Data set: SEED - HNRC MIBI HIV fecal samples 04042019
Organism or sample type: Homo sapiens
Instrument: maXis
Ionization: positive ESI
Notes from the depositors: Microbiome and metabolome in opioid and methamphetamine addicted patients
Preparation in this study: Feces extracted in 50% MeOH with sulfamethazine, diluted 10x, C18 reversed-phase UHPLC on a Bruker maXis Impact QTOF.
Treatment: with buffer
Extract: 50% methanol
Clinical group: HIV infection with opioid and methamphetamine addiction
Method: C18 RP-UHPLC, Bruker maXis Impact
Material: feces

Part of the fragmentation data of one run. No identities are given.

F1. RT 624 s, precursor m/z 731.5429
284.2628=1  419.2512=2  612.4596=2  613.4620=1
677.5080=1  699.4915=4  700.4919=1  728.5380=1
731.5442=100

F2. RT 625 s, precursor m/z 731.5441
80.9497=1  309.2869=1  370.2296=1  419.2558=2
612.4565=3  613.4589=2  669.4143=1  677.5081=1
679.5287=1  699.4950=5  700.4939=2  701.5072=1
727.5385=1  728.4831=1  728.5490=4  729.4209=1
729.5573=2  731.5440=100

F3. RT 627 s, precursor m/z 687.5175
684.5278=1  685.3883=1  685.4364=1  687.5175=100

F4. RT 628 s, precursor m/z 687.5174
133.0849=1  283.2662=1  449.2849=1  450.3033=1
575.4036=1  625.3893=1  629.4480=1  684.5228=4
685.3954=2  685.4481=1  685.5541=2  687.5165=100

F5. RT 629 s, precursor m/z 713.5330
419.2520=1  673.4806=1  674.4816=2  675.4882=1
713.5333=100

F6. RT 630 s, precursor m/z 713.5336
310.2826=1  673.4818=1  674.4843=1  713.5332=100

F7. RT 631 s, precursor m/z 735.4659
309.2698=5  397.2737=5  419.2513=22  673.4109=11
674.4761=6  675.4944=9  677.5129=11  678.5308=6
679.5400=7  699.4929=100  700.5005=46  701.5044=33
702.5096=16  720.5452=5  721.5662=6  732.5452=8
733.4297=29  733.5612=58

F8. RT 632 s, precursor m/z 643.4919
135.1119=1  149.1315=1  201.1609=1  264.2010=1
277.2182=1  309.2841=1  325.2135=1  327.2286=1
357.2794=3  358.2819=3  405.2604=1  574.5135=1
585.4968=1  605.4507=1  640.5010=1  641.3613=1
641.5358=2  643.4926=100

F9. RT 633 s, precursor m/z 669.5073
557.3820=1  669.5073=100

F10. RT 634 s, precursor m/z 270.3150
158.1890=4  186.2207=27  187.2257=8  254.2479=6
270.3169=100

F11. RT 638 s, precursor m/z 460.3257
184.8872=1  194.0261=13  195.0331=6  460.3246=100

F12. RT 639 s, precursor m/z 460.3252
194.0273=15  195.0348=9  196.0357=1  457.3503=2
460.3247=100

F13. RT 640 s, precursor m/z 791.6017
198.8624=1  216.9217=1  537.3477=2  613.4951=1
614.4813=2  639.5133=2  713.4546=1  721.5744=3
791.6022=100

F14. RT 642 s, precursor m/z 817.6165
277.2134=2  639.4946=4  640.4979=2  701.5089=2
757.4557=2  813.8732=2  814.5580=2  816.0552=2
817.6183=100

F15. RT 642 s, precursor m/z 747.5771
80.9466=1  142.9384=1  184.8934=1  493.3112=3
494.3109=1  745.5612=1  747.5764=100

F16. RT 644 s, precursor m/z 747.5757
216.9265=1  226.9537=1  327.2307=1  419.2489=1
493.3131=1  494.3160=1  687.5001=1  701.5109=9
702.5126=4  704.5328=1  744.5762=1  745.5552=1
747.5753=100

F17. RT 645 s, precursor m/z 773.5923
64.9783=1  156.9855=1  158.9627=1  355.0700=2
493.3117=3  639.4958=3  640.5032=2  702.5144=5
703.5221=1  713.4394=2  770.4922=1  771.5776=1
773.5908=100

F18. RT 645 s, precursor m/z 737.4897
80.9481=16  82.9458=11  419.2556=10  669.4233=14
675.4954=18  677.4995=5  679.5291=28  680.5287=11
701.5095=100  702.5095=47  703.5179=10  734.4584=6
735.5019=5

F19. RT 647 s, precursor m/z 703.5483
419.2553=16  420.2516=3  449.2895=3  701.5101=50
703.5496=100

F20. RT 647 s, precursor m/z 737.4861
80.9481=16  82.9462=5  419.2535=12  675.4941=14
676.5002=10  679.5305=23  680.5308=14  701.5089=100
702.5140=54  703.5159=10  737.4763=6

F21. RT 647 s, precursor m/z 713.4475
82.9456=2  419.2572=2  450.2259=1  653.5081=4
654.5248=2  655.5214=2  675.4938=20  676.5010=15
677.5072=2  711.4709=1  711.5613=2  713.4459=100

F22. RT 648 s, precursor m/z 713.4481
80.9484=5  82.9470=2  419.2517=1  653.5081=5
654.5225=2  675.4968=20  676.4979=9  677.5005=3
711.4490=2  713.4453=100

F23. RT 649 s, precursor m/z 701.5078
223.0626=2  293.2446=2  299.0486=2  327.2249=3
328.2270=2  355.0681=6  356.0757=2  419.2517=24
420.2568=7  421.2564=2  449.2900=5  640.5137=2
698.5827=2  701.5085=100

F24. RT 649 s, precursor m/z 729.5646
419.2538=1  449.2917=4  450.2949=1  542.4245=1
669.4311=1  675.4940=7  676.4932=1  685.4371=16
686.4371=9  687.4337=3  726.6129=1  727.5418=2
729.5657=100

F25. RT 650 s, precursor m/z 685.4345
683.5381=2  685.4372=100

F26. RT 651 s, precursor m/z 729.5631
685.4359=100  686.4384=60  687.4409=14  729.5627=23

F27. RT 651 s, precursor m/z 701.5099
158.9625=2  341.0242=2  355.0719=6  356.0717=3
371.1031=3  401.2455=2  419.2563=37  420.2583=7
429.0898=3  449.2867=3  701.5090=100

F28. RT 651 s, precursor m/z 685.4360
685.3037=1  685.4354=100  685.5342=2

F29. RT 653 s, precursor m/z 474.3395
80.9502=1  208.0414=11  209.0477=5  210.0539=1
211.0448=1  471.3219=1  472.3311=1  474.3405=100

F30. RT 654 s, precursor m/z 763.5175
101.0705=100  102.0746=5  419.2525=11  701.5109=44
702.5176=29  703.5234=11  760.4755=5  760.5762=25
761.4700=7  761.5868=20

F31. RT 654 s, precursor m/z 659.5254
226.9508=7  357.2773=6  405.2614=11  439.2090=29
495.2681=56  496.2681=8  551.3286=35  552.3323=7
589.5359=9  607.3923=25  608.4035=8  657.5712=5
659.5232=100

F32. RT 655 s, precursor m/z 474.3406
208.0419=15  209.0487=6  210.0415=1  474.3397=100

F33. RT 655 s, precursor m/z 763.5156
101.0707=100  216.9232=9  419.2540=31  420.2667=9
679.5370=6  701.5095=32  702.5139=20  703.5180=14
704.5173=5  759.5795=6  760.5806=14  761.4834=12
761.5863=21

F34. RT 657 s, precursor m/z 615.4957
361.2375=15  362.2384=3  613.5162=2  615.4976=100

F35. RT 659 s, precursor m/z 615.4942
80.9480=4  90.9760=6  184.8877=5  287.1986=15
361.2346=9  555.4308=4  613.5071=4  613.5709=4
615.4987=100

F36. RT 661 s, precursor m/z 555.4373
287.1962=100  288.1980=17  313.2118=15  555.4377=23

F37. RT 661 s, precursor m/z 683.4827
287.1978=22  555.4350=14  556.4380=8  615.4963=100
616.5001=47  617.5045=6  680.5300=5

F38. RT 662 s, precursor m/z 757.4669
287.1933=3  555.4274=3  615.4882=3  641.5129=23
642.5153=6  643.5244=3  701.5200=7  702.5101=3
755.5256=4  755.5880=4  757.4707=100

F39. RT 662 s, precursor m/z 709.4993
90.9768=5  541.4205=6  641.5117=100  642.5151=50
643.5107=7  707.1614=6

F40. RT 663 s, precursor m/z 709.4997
641.5115=100  642.5132=61  643.5176=16  706.4937=5
707.1774=7

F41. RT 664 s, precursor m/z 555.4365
256.2689=6  280.3005=14  287.1950=100  288.1998=28
298.3071=7  313.2138=9  536.5469=12  537.5407=8
553.3230=7  555.4368=16

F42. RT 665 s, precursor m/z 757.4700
226.9504=3  615.4910=7  641.5167=4  757.4726=100

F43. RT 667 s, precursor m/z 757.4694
555.4370=3  615.4928=3  641.5120=8  642.5325=2
697.5827=2  755.6036=2  757.4720=100

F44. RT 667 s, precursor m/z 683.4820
90.9766=10  287.1923=17  316.1862=6  555.4353=7
615.4951=100  616.4977=47  617.5050=6  625.4063=5
681.4771=7  681.5529=8

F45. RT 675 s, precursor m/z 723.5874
641.5074=6  657.4868=3  685.4367=21  686.4494=5
723.5908=100

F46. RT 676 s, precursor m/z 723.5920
216.9200=7  226.9496=7  641.5153=4  685.4358=19
686.4403=6  723.5887=100

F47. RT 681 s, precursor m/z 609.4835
327.2266=100  328.2320=21  329.2364=4  609.4811=40

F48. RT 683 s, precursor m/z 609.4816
327.2279=100  328.2290=19  609.4832=36

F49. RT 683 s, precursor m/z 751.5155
226.9456=7  233.1908=7  327.2316=6  419.2527=10
559.5248=5  560.5268=9  583.4748=6  625.4091=6
669.4211=15  670.4040=7  683.5014=11  684.4967=10
703.5278=100  704.5261=37  705.5419=13  749.0063=6
751.5103=85

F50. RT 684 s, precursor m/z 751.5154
419.2497=11  420.2567=8  669.4197=8  683.5042=14
703.5250=100  704.5311=58  705.5294=16  748.5123=5
751.5151=62

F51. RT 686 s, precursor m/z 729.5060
158.9637=5  277.2112=7  581.3741=5  669.4147=7
685.4348=15  686.4396=10  687.4526=8  726.4960=4
726.9932=6  727.5108=7  729.5038=100

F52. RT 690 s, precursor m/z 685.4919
405.2634=8  617.5140=100  618.5135=68  619.5190=10
682.5621=7  682.9763=8  683.4754=7

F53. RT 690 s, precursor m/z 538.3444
199.0944=3  281.2960=13  282.2783=75  283.2816=14
299.3083=18  538.3433=100

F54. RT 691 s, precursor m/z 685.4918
277.2143=6  617.5148=100  618.5201=36  619.5178=13
682.4772=6  683.3797=9  683.4364=6

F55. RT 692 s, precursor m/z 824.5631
757.4774=7  822.6332=6  824.5648=100

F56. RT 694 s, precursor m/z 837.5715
216.9195=9  226.9548=5  704.5187=6  757.4731=16
802.5520=10  803.0442=6  837.5703=100

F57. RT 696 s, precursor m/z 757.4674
226.9526=6  757.4698=100

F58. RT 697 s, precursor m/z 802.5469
407.2171=9  451.2322=9  802.5517=100

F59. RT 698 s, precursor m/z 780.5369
355.0652=3  617.5155=6  643.5265=18  644.5377=6
713.4474=4  714.4589=5  778.5598=3  780.5379=100

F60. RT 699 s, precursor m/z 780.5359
158.9602=3  233.1974=3  451.2301=3  617.5105=3
625.4047=3  643.5298=14  644.5308=8  713.4416=9
714.4433=4  780.5359=100

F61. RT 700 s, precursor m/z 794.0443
581.3618=3  643.5276=13  644.5313=4  669.4239=2
713.4442=9  758.4913=3  759.5483=3  794.0453=100

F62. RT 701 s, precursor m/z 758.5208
233.1960=2  451.2346=2  625.3948=4  643.5270=3
644.5377=2  669.4254=5  713.4409=3  756.5516=2
756.9026=2  758.5240=100

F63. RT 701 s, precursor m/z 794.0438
277.2117=5  625.3772=5  643.5209=7  644.5178=4
713.4467=9  794.0483=100

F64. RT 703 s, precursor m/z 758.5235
643.5377=4  758.5188=100

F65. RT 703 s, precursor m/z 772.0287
407.2069=2  538.3450=2  643.5271=10  644.5367=4
671.4395=3  705.6057=3  713.4408=5  736.5093=4
737.0187=4  772.0331=100

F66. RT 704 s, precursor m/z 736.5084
226.9512=3  233.1927=3  277.2124=3  625.3862=3
669.4142=7  669.5443=3  670.4100=3  671.4228=3
713.4662=2  736.5096=100

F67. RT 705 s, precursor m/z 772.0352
158.9640=4  451.2318=5  537.3368=3  643.5294=7
644.5334=9  713.4537=4  736.5108=6  737.0161=4
737.5139=7  769.0313=4  772.0325=100

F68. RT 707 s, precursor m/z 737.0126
625.4001=4  669.4095=11  714.4637=5  737.0114=100

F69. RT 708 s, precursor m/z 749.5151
158.9644=3  233.1877=3  625.4036=2  669.4150=11
713.4398=3  714.5014=3  749.5187=100

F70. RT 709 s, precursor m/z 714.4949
90.9756=3  132.9855=2  216.9206=3  226.9454=3
493.3089=3  625.3851=3  643.5369=6  714.4929=100

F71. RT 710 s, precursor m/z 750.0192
226.9533=5  625.3788=5  669.4205=6  670.4203=4
713.4417=5  714.5024=7  750.0178=100

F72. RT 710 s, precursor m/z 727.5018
226.9506=4  581.3687=2  625.3884=4  670.4211=2
685.4380=7  686.4409=4  687.4484=2  727.5042=100

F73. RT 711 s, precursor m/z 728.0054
158.9633=4  226.9483=6  233.1888=4  537.3409=4
581.3694=6  669.4182=5  670.4346=4  685.4370=11
686.4454=8  728.0060=100

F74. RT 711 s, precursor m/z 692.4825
537.3421=3  581.3714=5  625.3989=9  692.4838=100
